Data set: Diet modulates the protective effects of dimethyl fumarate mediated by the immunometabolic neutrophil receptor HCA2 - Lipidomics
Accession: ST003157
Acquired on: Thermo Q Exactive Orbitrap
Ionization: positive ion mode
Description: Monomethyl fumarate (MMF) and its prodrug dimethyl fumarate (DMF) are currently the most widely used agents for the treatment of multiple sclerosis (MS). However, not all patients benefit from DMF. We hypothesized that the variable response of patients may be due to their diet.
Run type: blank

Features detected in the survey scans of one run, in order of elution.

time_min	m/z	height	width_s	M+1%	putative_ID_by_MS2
20.70	870.821	1.8e6	9	-
20.70	1174.689	1.1e6	12	-
20.70	919.727	1.0e6	12	-
20.70	834.683	8.1e5	14	-
20.70	633.633	6.7e5	15	-
20.74	796.736	7.0e6	11	52	TG 46:0, C49H94O6 [M+NH4]+
20.74	822.752	6.5e6	12	59
20.74	1540.377	2.8e6	14	-
20.74	926.799	1.6e6	14	-
20.74	1613.453	1.2e6	12	100
20.74	1536.427	1.2e6	12	-
20.74	970.726	1.1e6	14	-
20.74	1028.683	9.4e5	14	-
20.74	1120.717	7.5e5	12	-
20.77	848.766	4.6e6	13	69	TG 50:2, C53H98O6 [M+NH4]+
20.77	874.783	2.7e6	12	58
20.77	900.799	2.3e6	13	55
20.77	853.723	2.2e6	19	62
20.77	801.692	1.5e6	21	58
20.77	2018.532	8.8e5	6	-
20.77	1627.468	7.1e5	15	-
20.82	827.708	2.1e6	14	68
20.84	879.739	1.2e6	11	56
20.84	905.754	9.9e5	13	-
20.87	2033.591	4.0e5	7	84
20.91	810.753	4.9e6	14	55
20.91	815.708	3.1e6	14	52
20.91	537.486	9.2e5	28	42
20.91	2167.575	6.2e5	7	-
20.91	2169.571	4.9e5	6	-
20.91	2165.578	3.8e5	7	-
20.91	563.502	3.3e5	19	41
20.93	841.723	1.8e6	13	62
20.93	867.740	9.9e5	13	56
20.96	862.784	1.7e6	15	63	TG 51:2, C54H100O6 [M+NH4]+
20.98	2239.595	3.1e5	8	148
21.01	888.800	4.1e5	16	76
21.03	2313.613	2.7e5	11	135
21.06	857.827	4.0e5	9	43
21.06	1006.878	2.8e5	7	64
21.09	902.816	6.9e6	13	64	TG 54:3, C57H104O6 [M+NH4]+
21.09	907.771	3.2e6	13	67
21.09	603.534	9.0e5	13	46	C39H71O4+
21.09	954.832	6.0e5	16	70
21.09	2388.633	3.5e5	7	-
21.09	1035.857	3.1e5	9	-
21.09	2392.628	3.0e5	7	-
21.09	959.786	3.0e5	17	64
21.11	824.769	8.5e6	10	56
21.11	876.800	6.0e6	13	59
21.11	850.784	5.7e6	11	58
21.11	829.724	4.4e6	10	54
21.11	855.740	2.8e6	11	55
21.11	881.755	2.7e6	13	60
21.11	551.502	2.0e6	11	40
21.11	577.518	1.0e6	13	37	C37H69O4+
21.14	799.716	2.6e5	9	52
21.18	2536.670	2.7e5	6	108
21.20	1020.899	3.0e5	7	74
21.22	529.461	4.2e5	8	36
21.24	838.785	3.3e6	12	56	TG 49:0, C52H100O6 [M+NH4]+
21.24	843.740	1.5e6	14	55
21.24	869.756	7.1e5	14	56
21.24	1036.891	6.9e5	8	65
21.24	1001.853	5.6e5	7	82
21.24	565.518	5.2e5	30	37
21.24	895.772	3.0e5	14	73
21.27	864.801	1.7e6	14	60	TG 51:1, C54H102O6 [M+NH4]+
21.27	890.817	7.0e5	16	68
21.29	968.849	3.3e5	16	79
21.39	885.860	3.0e5	7	56
21.42	852.802	3.7e6	9	59
21.42	857.757	1.8e6	9	63
21.42	579.534	5.7e5	12	39
21.42	1018.880	3.1e5	11	67
21.44	909.788	2.9e6	10	62
21.44	878.817	2.9e6	12	56
21.44	883.772	1.3e6	10	60
21.44	605.550	5.6e5	12	37
21.44	930.849	4.6e5	15	56
21.47	904.833	6.6e6	12	63	TG 54:2, C57H106O6 [M+NH4]+
21.47	1003.870	3.6e5	9	68
21.47	1020.894	3.3e5	11	80
21.50	982.865	4.8e5	13	60
21.54	866.818	1.4e6	13	59
21.54	1055.901	3.2e5	8	61
21.56	892.833	7.5e5	12	64
21.56	871.773	5.0e5	13	65
21.56	897.789	2.8e5	12	85
21.58	918.849	3.7e5	17	62
21.58	996.881	3.7e5	14	67
21.70	907.850	1.6e6	15	-
21.73	880.831	3.1e6	10	60	TG 52:0, C55H106O6 [M+NH4]+
21.73	885.788	1.1e6	7	64
21.73	911.803	9.0e5	8	64
21.77	906.847	2.6e6	14	-
21.77	932.861	1.5e6	14	62
21.82	1333.316	8.1e8	11	96
21.82	369.349	3.9e8	11	30
21.82	675.674	2.0e8	11	52
